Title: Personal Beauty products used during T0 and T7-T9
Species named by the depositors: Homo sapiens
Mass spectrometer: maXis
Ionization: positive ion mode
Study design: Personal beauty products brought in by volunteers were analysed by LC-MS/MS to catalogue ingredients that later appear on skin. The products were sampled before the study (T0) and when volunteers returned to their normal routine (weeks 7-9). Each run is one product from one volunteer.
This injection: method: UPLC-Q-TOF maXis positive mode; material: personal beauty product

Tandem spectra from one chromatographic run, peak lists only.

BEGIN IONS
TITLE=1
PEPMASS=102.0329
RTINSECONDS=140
97.031 57
88.023 100
79.016 40
END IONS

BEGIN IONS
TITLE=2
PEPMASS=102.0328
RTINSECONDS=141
100.135 13
100.018 16
97.025 88
88.021 48
79.017 100
END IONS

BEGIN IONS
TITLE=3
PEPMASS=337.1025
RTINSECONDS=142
337.104 100
335.267 19
332.695 14
332.217 17
319.780 28
319.289 18
316.182 22
315.154 16
314.138 14
307.929 21
296.134 23
278.907 21
265.257 15
236.963 14
236.941 24
234.110 25
219.060 21
203.848 27
177.054 21
151.091 30
END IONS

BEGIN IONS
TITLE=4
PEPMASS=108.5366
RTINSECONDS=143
103.453 10
99.008 39
98.763 12
98.728 16
98.554 12
98.513 100
97.517 30
89.504 35
END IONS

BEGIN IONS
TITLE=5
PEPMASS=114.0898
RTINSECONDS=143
114.091 100
97.062 41
94.042 53
92.515 44
END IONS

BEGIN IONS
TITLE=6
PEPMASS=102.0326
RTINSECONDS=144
100.032 20
99.024 16
97.028 100
89.960 12
88.022 75
84.959 16
79.016 19
END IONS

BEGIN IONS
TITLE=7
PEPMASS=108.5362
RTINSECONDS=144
98.511 100
97.514 29
96.007 33
END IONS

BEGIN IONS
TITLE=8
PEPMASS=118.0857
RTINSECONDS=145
118.085 100
101.058 9
END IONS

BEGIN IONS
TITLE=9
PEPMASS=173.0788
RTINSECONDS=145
173.076 100
160.071 15
157.085 41
150.010 51
132.920 18
131.932 49
130.965 9
122.021 45
121.140 74
97.119 5
END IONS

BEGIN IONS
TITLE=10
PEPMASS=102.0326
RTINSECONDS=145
100.028 4
97.025 100
88.022 55
84.957 16
80.988 7
79.020 32
END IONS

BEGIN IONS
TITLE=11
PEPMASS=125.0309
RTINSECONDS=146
125.032 64
122.161 59
114.020 26
113.027 68
106.945 100
94.906 32
93.125 45
84.961 71
END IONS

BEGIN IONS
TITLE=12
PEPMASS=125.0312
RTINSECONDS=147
104.030 100
90.024 65
END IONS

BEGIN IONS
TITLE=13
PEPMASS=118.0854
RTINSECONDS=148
118.085 100
107.017 35
END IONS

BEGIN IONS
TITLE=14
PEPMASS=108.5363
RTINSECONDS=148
98.983 21
96.013 100
89.938 56
87.005 85
END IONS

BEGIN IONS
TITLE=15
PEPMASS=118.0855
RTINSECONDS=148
118.086 100
82.939 7
END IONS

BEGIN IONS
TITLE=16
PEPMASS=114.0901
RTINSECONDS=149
114.090 100
101.396 22
97.026 15
END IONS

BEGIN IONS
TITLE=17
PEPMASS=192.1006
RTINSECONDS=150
192.101 100
170.971 25
157.114 8
149.942 39
131.002 43
END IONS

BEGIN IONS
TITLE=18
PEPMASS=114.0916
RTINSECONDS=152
114.091 100
96.077 32
END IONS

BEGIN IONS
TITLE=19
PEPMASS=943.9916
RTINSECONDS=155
943.988 100
911.627 20
872.577 14
845.298 16
841.603 21
806.536 13
784.267 2
778.631 25
748.986 13
743.463 16
711.899 19
681.103 14
562.025 14
493.094 18
398.258 30
398.036 26
279.064 15
END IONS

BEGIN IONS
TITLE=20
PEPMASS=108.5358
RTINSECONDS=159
100.269 35
98.590 21
98.511 100
98.012 57
95.010 48
93.142 20
87.006 51
81.376 11
END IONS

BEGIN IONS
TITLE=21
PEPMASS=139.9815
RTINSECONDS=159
139.981 77
121.970 100
119.016 48
118.005 60
117.014 27
98.983 41
97.992 71
END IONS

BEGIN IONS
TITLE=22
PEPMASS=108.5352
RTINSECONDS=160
106.539 61
98.511 100
97.515 41
89.506 59
END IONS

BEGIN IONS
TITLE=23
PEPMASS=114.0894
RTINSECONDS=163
114.283 12
114.091 100
END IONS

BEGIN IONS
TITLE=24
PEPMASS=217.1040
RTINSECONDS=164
217.106 100
201.177 45
199.955 41
195.052 65
193.011 46
176.928 47
155.100 44
149.011 43
131.029 19
116.001 42
106.991 54
98.104 49
END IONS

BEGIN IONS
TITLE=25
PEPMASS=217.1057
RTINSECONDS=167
217.106 100
201.187 29
199.090 20
176.975 37
97.105 63
END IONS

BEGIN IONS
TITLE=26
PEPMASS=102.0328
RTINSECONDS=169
97.027 56
88.021 100
79.018 47
END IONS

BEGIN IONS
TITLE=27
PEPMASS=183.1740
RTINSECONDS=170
177.979 35
165.126 29
162.059 10
160.968 69
159.969 69
141.960 100
141.912 26
130.961 35
125.981 34
115.037 39
98.973 49
95.080 5
89.941 42
88.933 32
END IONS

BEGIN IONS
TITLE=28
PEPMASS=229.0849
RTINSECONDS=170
229.081 100
211.983 67
205.116 36
201.157 39
193.124 76
187.119 48
184.990 17
164.945 36
151.049 54
143.992 45
136.120 42
118.946 21
97.996 75
87.048 48
83.084 46
END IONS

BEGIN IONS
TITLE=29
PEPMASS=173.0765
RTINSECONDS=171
173.078 100
155.105 42
155.068 41
154.131 33
150.016 92
139.075 59
128.078 33
111.074 14
109.103 56
END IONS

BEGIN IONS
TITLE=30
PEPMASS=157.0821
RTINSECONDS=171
157.084 100
151.003 28
146.051 75
END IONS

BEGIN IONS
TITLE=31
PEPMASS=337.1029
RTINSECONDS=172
314.131 91
309.131 81
297.114 56
281.980 43
277.210 78
273.128 78
271.105 72
253.087 81
251.899 61
251.230 83
193.028 61
179.049 100
164.154 11
76.916 83
END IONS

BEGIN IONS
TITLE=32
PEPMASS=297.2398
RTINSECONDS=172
279.931 61
279.177 60
275.162 72
257.247 100
250.934 54
239.129 85
238.005 48
139.075 64
97.101 39
END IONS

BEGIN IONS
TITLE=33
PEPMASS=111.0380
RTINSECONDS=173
107.854 19
105.105 28
103.918 27
100.034 63
99.012 100
96.009 61
90.007 67
88.022 73
87.003 67
END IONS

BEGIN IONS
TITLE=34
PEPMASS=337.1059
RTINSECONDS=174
337.104 100
329.198 16
322.199 14
319.286 21
314.160 19
300.895 10
299.101 11
297.176 15
296.176 20
295.219 21
292.129 12
271.095 14
254.027 13
252.057 10
249.096 18
229.100 15
189.068 12
172.957 14
166.950 10
152.107 19
143.080 18
117.095 21
END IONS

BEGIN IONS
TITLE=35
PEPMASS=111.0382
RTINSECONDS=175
99.012 100
96.005 52
89.023 8
88.022 42
87.007 60
81.948 37
79.016 62
77.019 30
END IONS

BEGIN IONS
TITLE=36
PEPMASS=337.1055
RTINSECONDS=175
337.109 100
321.318 26
319.283 32
314.134 30
313.146 36
297.182 28
297.134 16
293.176 28
291.120 34
278.937 26
274.990 30
265.964 30
247.045 22
193.194 20
191.072 43
183.011 30
181.098 30
177.015 39
END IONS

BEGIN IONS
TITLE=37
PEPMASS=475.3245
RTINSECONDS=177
475.323 100
472.240 5
469.091 3
457.316 6
451.739 2
439.319 5
434.958 4
429.272 5
411.054 5
407.017 5
400.964 5
398.241 4
373.152 5
356.878 2
320.196 3
260.904 4
END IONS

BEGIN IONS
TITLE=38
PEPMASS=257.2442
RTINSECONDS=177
257.248 100
239.138 46
238.072 46
235.982 27
224.159 50
217.999 42
212.032 41
183.169 56
177.086 28
167.142 50
END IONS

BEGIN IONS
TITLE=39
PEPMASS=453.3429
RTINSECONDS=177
453.345 100
437.337 14
435.322 46
428.115 12
401.489 14
395.003 15
393.164 19
354.160 11
343.298 14
342.227 15
337.243 18
328.283 11
326.302 16
299.122 11
289.014 22
287.155 11
275.155 17
246.888 12
210.152 36
209.164 42
101.054 19
100.113 20
END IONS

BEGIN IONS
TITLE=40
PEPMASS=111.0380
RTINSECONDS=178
111.036 61
108.015 65
100.033 61
99.011 100
98.868 9
97.028 80
96.010 49
88.024 79
87.002 57
79.014 15
END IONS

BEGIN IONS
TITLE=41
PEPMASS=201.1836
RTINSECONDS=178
201.183 100
188.113 57
185.114 70
184.169 55
182.986 28
177.981 52
176.988 40
170.098 52
163.149 50
141.964 40
132.975 59
131.968 57
103.038 68
97.988 36
89.053 51
END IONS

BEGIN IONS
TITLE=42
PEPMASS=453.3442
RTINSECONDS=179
453.342 100
436.328 9
435.325 15
394.154 9
374.224 9
343.121 9
336.220 16
335.250 9
327.282 11
326.283 18
294.867 9
227.199 10
212.171 10
210.172 12
210.149 16
209.159 20
194.126 8
182.155 25
139.087 10
128.083 9
98.106 12
84.961 9
END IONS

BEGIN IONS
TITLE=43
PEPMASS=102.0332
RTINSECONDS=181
100.032 42
97.029 91
90.016 11
88.905 16
88.025 100
79.016 89
END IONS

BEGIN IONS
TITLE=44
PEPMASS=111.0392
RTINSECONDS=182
111.040 69
109.034 58
100.111 26
100.008 62
99.013 100
97.028 49
97.011 17
92.061 58
88.020 61
87.005 96
77.998 66
END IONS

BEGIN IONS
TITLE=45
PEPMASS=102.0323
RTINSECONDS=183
97.028 33
88.022 25
84.959 20
79.018 100
END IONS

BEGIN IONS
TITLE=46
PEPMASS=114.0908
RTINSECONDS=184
114.091 100
100.643 42
91.543 13
90.602 15
85.830 22
82.579 9
82.534 25
END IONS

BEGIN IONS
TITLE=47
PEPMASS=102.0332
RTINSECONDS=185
100.030 31
98.043 23
97.026 46
91.024 26
88.022 100
79.016 34
END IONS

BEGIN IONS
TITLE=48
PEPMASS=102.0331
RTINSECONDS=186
100.030 33
97.056 14
97.028 27
96.995 15
91.028 30
90.977 4
88.082 10
88.022 100
79.016 26
END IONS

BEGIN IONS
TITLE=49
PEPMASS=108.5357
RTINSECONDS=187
98.016 79
88.019 72
87.005 100
END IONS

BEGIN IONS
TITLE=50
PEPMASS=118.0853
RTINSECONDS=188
118.086 100
93.728 19
END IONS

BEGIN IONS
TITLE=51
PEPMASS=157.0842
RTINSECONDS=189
157.084 100
133.053 58
END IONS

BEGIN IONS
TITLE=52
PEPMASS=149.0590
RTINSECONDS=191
149.057 100
136.912 70
131.998 95
116.970 96
END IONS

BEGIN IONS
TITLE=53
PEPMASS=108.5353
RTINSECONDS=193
106.516 44
99.869 14
98.613 14
98.512 100
97.515 56
90.946 47
89.507 47
87.002 70
77.564 54
76.516 47
END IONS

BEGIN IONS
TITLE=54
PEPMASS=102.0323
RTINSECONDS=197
97.026 41
88.023 100
84.957 38
79.015 82
END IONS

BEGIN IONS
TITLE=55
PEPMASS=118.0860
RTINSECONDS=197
118.085 100
90.948 16
86.994 13
END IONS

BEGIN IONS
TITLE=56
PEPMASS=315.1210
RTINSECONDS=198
308.019 24
294.869 36
280.969 34
276.168 22
266.099 38
257.080 35
249.936 41
228.928 29
183.142 14
181.063 40
149.058 100
77.033 37
END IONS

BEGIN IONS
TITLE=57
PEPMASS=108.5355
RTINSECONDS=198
102.881 27
98.014 100
87.005 71
END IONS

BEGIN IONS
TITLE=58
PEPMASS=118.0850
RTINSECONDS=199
118.086 100
111.968 23
106.516 30
99.944 21
98.280 15
87.523 29
END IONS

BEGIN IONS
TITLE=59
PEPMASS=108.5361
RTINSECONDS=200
98.012 90
97.032 100
96.009 94
91.049 78
END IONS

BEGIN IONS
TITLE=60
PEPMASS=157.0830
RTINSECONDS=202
157.084 100
131.973 23
126.039 34
106.991 27
104.030 8
END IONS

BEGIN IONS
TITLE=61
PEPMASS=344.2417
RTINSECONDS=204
344.242 100
329.263 10
327.238 9
326.279 9
316.174 8
311.196 11
289.183 8
286.088 8
285.170 7
267.171 11
259.163 8
241.177 10
240.166 18
239.199 10
239.164 41
221.157 10
219.004 9
199.173 9
167.137 8
150.111 14
133.105 24
132.103 36
END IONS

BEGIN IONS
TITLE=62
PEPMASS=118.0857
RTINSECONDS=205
118.106 5
118.086 100
117.936 14
117.097 4
END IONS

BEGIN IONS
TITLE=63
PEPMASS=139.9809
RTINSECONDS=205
139.983 100
126.960 56
121.970 62
116.964 96
116.001 49
84.960 38
END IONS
